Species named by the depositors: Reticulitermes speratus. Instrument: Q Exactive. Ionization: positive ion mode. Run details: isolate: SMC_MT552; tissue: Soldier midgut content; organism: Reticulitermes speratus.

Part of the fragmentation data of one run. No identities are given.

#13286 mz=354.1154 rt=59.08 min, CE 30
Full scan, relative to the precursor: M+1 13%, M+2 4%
100.119   47; 109.113   44; 119.899   41; 210.973   70; 226.967   96; 230.875   51; 251.003   62; 266.844   58; 269.014   100; 288.847   62; 311.061   68; 330.928   48

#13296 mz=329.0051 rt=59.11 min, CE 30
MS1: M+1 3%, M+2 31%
98.985   100; 159.042   6; 160.917   5; 174.993   10; 176.990   3; 184.970   9; 227.017   2

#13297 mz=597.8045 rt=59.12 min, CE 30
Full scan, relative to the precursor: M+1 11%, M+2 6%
51.618   20; 62.274   20; 87.475   23; 91.595   100; 93.336   25; 101.420   26; 215.380   27; 247.371   23; 441.005   31

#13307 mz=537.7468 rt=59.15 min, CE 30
91.058   33; 115.979   20; 167.056   65; 209.104   21; 225.045   26; 282.281   36; 299.061   100; 300.064   56; 301.060   43; 345.977   40; 460.399   26

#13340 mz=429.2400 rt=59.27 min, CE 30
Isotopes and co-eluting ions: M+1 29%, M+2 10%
50.062   22; 66.951   24; 110.879   30; 327.078   100; 328.082   30

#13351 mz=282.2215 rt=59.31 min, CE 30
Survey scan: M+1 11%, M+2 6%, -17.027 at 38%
55.935   4; 135.118   5; 135.946   9; 151.028   5; 153.956   7; 161.969   5; 221.048   4; 223.064   5; 225.044   9; 282.222   100

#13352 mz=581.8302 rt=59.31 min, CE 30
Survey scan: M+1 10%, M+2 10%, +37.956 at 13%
61.924   38; 70.038   35; 168.145   45; 312.294   42; 330.846   100; 513.396   44

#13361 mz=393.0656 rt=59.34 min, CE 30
57.071   13; 58.074   3; 71.086   16; 72.089   4; 149.024   100; 150.027   53; 151.029   9; 167.034   9; 168.038   5; 191.070   4; 192.074   3; 208.884   7; 209.082   9; 225.886   5; 226.894   9; 248.915   19; 250.895   6; 264.910   6; 266.925   21; 267.929   4; 290.925   3; 308.973   9

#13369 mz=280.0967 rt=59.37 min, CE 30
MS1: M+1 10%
57.071   7; 90.948   6; 118.943   21; 125.961   4; 130.979   6; 135.946   63; 136.954   16; 144.959   5; 148.990   4; 149.024   100; 150.027   16; 153.956   45; 160.990   24; 162.969   6; 163.977   4; 177.993   17; 179.001   34; 191.070   5; 196.004   10; 205.016   9; 209.081   6; 221.048   13

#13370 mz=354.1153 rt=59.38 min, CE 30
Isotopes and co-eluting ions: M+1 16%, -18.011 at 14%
103.076   42; 119.987   33; 202.064   30; 210.973   44; 224.880   33; 226.967   47; 269.015   100; 270.841   60; 270.869   47

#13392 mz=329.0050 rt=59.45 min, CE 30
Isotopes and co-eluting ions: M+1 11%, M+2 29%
98.985   100; 159.042   4; 160.917   5; 174.993   7; 176.990   3; 184.970   12; 202.964   3

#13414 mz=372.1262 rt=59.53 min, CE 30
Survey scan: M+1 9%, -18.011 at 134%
72.938   5; 91.058   7; 101.061   7; 111.045   8; 129.055   10; 184.970   19; 208.957   23; 226.967   100; 227.015   7; 227.968   7; 244.977   16; 269.013   30; 270.016   6; 286.013   7; 295.302   7; 308.882   6
